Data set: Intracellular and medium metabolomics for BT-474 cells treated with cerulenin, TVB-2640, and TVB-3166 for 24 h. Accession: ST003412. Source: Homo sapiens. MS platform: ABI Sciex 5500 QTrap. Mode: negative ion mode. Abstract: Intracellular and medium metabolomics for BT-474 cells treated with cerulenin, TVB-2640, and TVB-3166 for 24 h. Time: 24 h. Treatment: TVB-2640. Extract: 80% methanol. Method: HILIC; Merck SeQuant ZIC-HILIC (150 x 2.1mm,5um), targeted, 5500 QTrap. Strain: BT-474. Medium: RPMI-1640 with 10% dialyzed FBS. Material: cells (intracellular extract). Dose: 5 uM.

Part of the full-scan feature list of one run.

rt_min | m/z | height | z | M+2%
1.47 | 195.045 | 6.5e2 | - | -
1.56 | 269.249 | 3.7e4 | - | -
1.57 | 78.960 | 3.8e3 | - | -
1.59 | 255.230 | 8.0e5 | - | -
1.60 | 253.217 | 2.6e5 | - | -
1.60 | 227.202 | 6.2e4 | - | -
1.60 | 78.960 | 4.3e3 | - | -
1.62 | 78.960 | 7.7e3 | - | -
1.64 | 93.035 | 5.0e5 | - | -
1.64 | 195.045 | 3.3e5 | - | -
1.72 | 88.052 | 7.6e4 | - | -
2.05 | 78.960 | 5.4e2 | - | -
2.24 | 78.960 | 2.9e2 | - | -
2.27 | 78.960 | 2.9e2 | - | -
2.32 | 78.960 | 3.7e2 | - | -
2.75 | 93.035 | 2.1e6 | - | -
2.75 | 195.045 | 1.4e6 | - | -
2.77 | 88.052 | 2.2e6 | - | -
2.77 | 59.014 | 9.1e5 | - | -
2.77 | 78.960 | 3.5e4 | - | -
2.78 | 73.030 | 1.1e6 | - | -
2.81 | 78.960 | 3.5e4 | - | -
2.81 | 78.960 | 8.7e3 | - | -
3.02 | 71.014 | 3.1e5 | - | -
3.02 | 87.009 | 2.0e5 | - | -
3.24 | 78.960 | 3.4e3 | - | -
3.37 | 78.960 | 3.3e3 | - | -
3.63 | 78.960 | 1.8e3 | - | -
3.77 | 78.960 | 1.4e3 | - | -
3.79 | 71.014 | 1.8e3 | - | -
3.84 | 147.045 | 1.0e6 | - | -
3.84 | 78.960 | 1.4e3 | - | -
3.88 | 408.011 | 1.2e2 | - | -
3.93 | 78.960 | 5.9e2 | - | -
3.96 | 78.960 | 7.9e2 | - | -
3.99 | 78.960 | 6.6e2 | - | -
4.07 | 408.011 | 1.8e2 | - | -
4.08 | 78.960 | 1.5e3 | - | -
4.13 | 78.960 | 6.6e2 | - | -
4.17 | 78.960 | 1.8e3 | - | -
4.23 | 78.960 | 1.9e3 | - | -
4.30 | 78.960 | 6.6e2 | - | -
4.40 | 78.960 | 1.1e4 | - | -
4.45 | 78.960 | 7.0e2 | - | -
4.47 | 408.011 | 1.8e3 | - | -
4.65 | 408.011 | 2.2e3 | - | -
4.66 | 78.960 | 5.1e3 | - | -
4.67 | 408.011 | 1.3e3 | - | -
4.81 | 408.011 | 7.2e2 | - | -
4.93 | 408.011 | 1.4e3 | - | -
4.94 | 78.960 | 4.6e5 | - | -
4.96 | 408.011 | 3.3e4 | - | -
4.99 | 78.960 | 3.3e3 | - | -
5.00 | 408.011 | 2.4e4 | - | -
5.03 | 408.011 | 8.1e3 | - | -
5.04 | 78.960 | 2.4e3 | - | -
5.10 | 408.011 | 1.0e4 | - | -
5.12 | 78.960 | 2.1e4 | - | -
5.16 | 408.011 | 5.7e3 | - | -
5.21 | 408.011 | 3.7e3 | - | -
5.22 | 87.009 | 5.5e3 | - | -
5.22 | 78.960 | 2.4e3 | - | -
5.22 | 408.011 | 2.3e3 | - | -
5.26 | 408.011 | 1.7e3 | - | -
5.32 | 408.011 | 2.0e3 | - | -
5.36 | 408.011 | 8.7e3 | - | -
5.38 | 78.960 | 2.3e4 | - | -
5.39 | 408.011 | 1.3e4 | - | -
5.43 | 408.011 | 4.8e4 | - | -
5.45 | 78.960 | 2.1e5 | - | -
5.47 | 78.960 | 3.0e5 | - | -
5.48 | 408.011 | 1.5e5 | - | -
5.49 | 78.960 | 5.5e5 | - | -
5.52 | 408.011 | 2.9e5 | - | -
5.52 | 78.960 | 4.6e3 | - | -
5.56 | 78.960 | 8.3e5 | - | -
5.56 | 408.011 | 2.8e5 | - | -
5.58 | 408.011 | 3.0e5 | - | -
5.59 | 78.960 | 7.7e5 | - | -
5.60 | 408.011 | 2.5e5 | - | -
5.60 | 79.957 | 7.0e3 | - | -
5.63 | 408.011 | 2.9e5 | - | -
5.66 | 78.960 | 2.5e5 | - | -
5.66 | 408.011 | 1.1e5 | - | -
5.68 | 408.011 | 9.4e4 | - | -
5.73 | 408.011 | 3.6e4 | - | -
5.74 | 78.960 | 7.1e4 | - | -
5.78 | 78.960 | 4.9e4 | - | -
5.78 | 87.009 | 1.2e4 | - | -
5.80 | 120.012 | 1.9e5 | - | -
5.81 | 408.011 | 1.5e4 | - | -
5.83 | 78.960 | 2.0e3 | - | -
5.86 | 78.960 | 3.0e4 | - | -
5.86 | 408.011 | 1.0e4 | - | -
5.87 | 408.011 | 1.2e4 | - | -
5.88 | 408.011 | 1.0e4 | - | -
5.90 | 78.960 | 2.6e4 | - | -
5.91 | 408.011 | 1.0e4 | - | -
5.93 | 78.960 | 2.2e4 | - | -
5.94 | 408.011 | 7.0e3 | - | -
5.99 | 78.960 | 1.5e4 | - | -
5.99 | 408.011 | 7.1e3 | - | -
6.04 | 408.011 | 3.7e3 | - | -
6.10 | 78.960 | 4.7e4 | - | -
6.12 | 408.011 | 6.2e3 | - | -
6.13 | 272.900 | 1.0e6 | - | -
6.15 | 78.960 | 7.8e4 | - | -
6.18 | 78.960 | 7.9e4 | - | -
6.18 | 408.011 | 5.9e3 | - | -
6.23 | 88.040 | 2.8e5 | - | -
6.23 | 408.011 | 7.5e4 | - | -
6.27 | 88.040 | 9.6e5 | - | -
6.27 | 408.011 | 1.4e5 | - | -
6.27 | 73.033 | 8.4e4 | - | -
6.30 | 78.960 | 5.6e5 | - | -
6.30 | 408.011 | 2.5e5 | - | -
6.33 | 78.960 | 7.6e5 | - | -
6.36 | 88.040 | 2.0e6 | - | -
6.36 | 78.960 | 5.8e5 | - | -
6.38 | 408.011 | 2.1e5 | - | -
6.41 | 88.040 | 2.0e6 | - | -
6.41 | 408.011 | 1.4e5 | - | -
6.43 | 102.056 | 1.4e7 | - | -
6.43 | 128.035 | 8.9e6 | - | -
6.43 | 78.960 | 3.5e5 | - | -
6.45 | 408.011 | 7.3e4 | - | -
6.48 | 79.957 | 1.8e6 | - | -
6.48 | 78.960 | 1.2e5 | - | -
6.61 | 115.004 | 2.7e6 | - | -
6.61 | 408.011 | 1.1e4 | - | -
6.64 | 88.040 | 9.7e6 | - | -
6.64 | 408.011 | 7.4e3 | - | -
6.68 | 78.960 | 2.3e4 | - | -
6.71 | 88.040 | 7.9e6 | - | -
6.73 | 87.009 | 1.5e4 | - | -
6.75 | 408.011 | 6.6e3 | - | -
6.77 | 78.960 | 8.3e2 | - | -
6.78 | 408.011 | 5.4e3 | - | -
6.80 | 120.012 | 2.0e4 | - | -
6.85 | 408.011 | 4.0e3 | - | -
6.92 | 73.033 | 8.2e6 | - | -
6.92 | 99.009 | 1.3e6 | - | -
6.92 | 78.960 | 1.0e4 | - | -
6.92 | 408.011 | 1.1e3 | - | -
6.97 | 272.900 | 1.7e3 | - | -
7.06 | 78.960 | 1.9e3 | - | -
7.08 | 408.011 | 3.9e3 | - | -
7.11 | 78.960 | 1.8e3 | - | -
7.17 | 408.011 | 3.1e3 | - | -
7.19 | 115.004 | 2.7e4 | - | -
7.19 | 408.011 | 3.7e3 | - | -
7.22 | 408.011 | 4.1e3 | - | -
7.29 | 120.012 | 4.1e4 | - | -
7.29 | 74.007 | 1.2e4 | - | -
7.33 | 115.004 | 1.1e5 | - | -
7.37 | 111.009 | 1.4e5 | - | -
7.52 | 115.004 | 8.8e6 | - | -
7.52 | 71.014 | 4.0e6 | - | -
7.52 | 71.014 | 1.1e6 | - | -
7.54 | 78.960 | 3.3e3 | - | -
7.56 | 408.011 | 2.0e4 | - | -
7.58 | 408.011 | 1.7e4 | - | -
7.60 | 408.011 | 1.9e4 | - | -
7.64 | 408.011 | 1.4e4 | - | -
7.71 | 408.011 | 5.6e3 | - | -
7.75 | 78.960 | 3.6e3 | - | -
7.87 | 408.011 | 1.8e5 | - | -
7.88 | 74.007 | 1.4e3 | - | -
7.92 | 408.011 | 2.9e5 | - | -
7.92 | 426.020 | 1.5e5 | - | -
7.92 | 78.960 | 1.3e5 | - | -
7.94 | 408.011 | 3.0e5 | - | -
7.94 | 408.011 | 5.4e4 | - | -
7.94 | 78.960 | 2.3e4 | - | -
8.00 | 408.011 | 2.2e5 | - | -
8.00 | 87.009 | 1.5e4 | - | -
8.00 | 99.009 | 2.7e3 | - | -
8.04 | 78.960 | 3.7e4 | - | -
8.11 | 408.011 | 2.5e4 | - | -
8.11 | 78.960 | 3.5e3 | - | -
8.17 | 71.014 | 3.5e4 | - | -
8.22 | 78.960 | 8.0e3 | - | -
8.27 | 408.011 | 1.1e3 | - | -
8.29 | 408.011 | 1.7e3 | - | -
8.29 | 408.011 | 1.3e3 | - | -
8.36 | 78.960 | 3.6e3 | - | -
8.45 | 408.011 | 8.9e2 | - | -
8.67 | 78.960 | 2.5e3 | - | -
8.68 | 408.011 | 8.9e2 | - | -
8.70 | 78.960 | 9.3e2 | - | -
8.71 | 408.011 | 1.1e3 | - | -
8.79 | 87.009 | 5.2e3 | - | -
8.85 | 111.009 | 9.2e6 | - | -
8.85 | 408.011 | 8.9e2 | - | -
8.86 | 173.009 | 1.1e6 | - | -
8.91 | 78.960 | 4.4e3 | - | -
8.97 | 78.960 | 2.4e3 | - | -
9.10 | 408.011 | 8.0e2 | - | -
9.17 | 426.020 | 2.3e2 | - | -
9.26 | 408.011 | 4.2e2 | - | -
9.43 | 78.960 | 1.4e3 | - | -
9.63 | 78.960 | 1.0e3 | - | -
9.75 | 78.960 | 1.3e3 | - | -
12.89 | 131.083 | 2.6e6 | - | -
12.89 | 156.078 | 1.6e5 | - | -
15.16 | 111.009 | 1.6e4 | - | -
15.52 | 173.009 | 1.2e4 | - | -
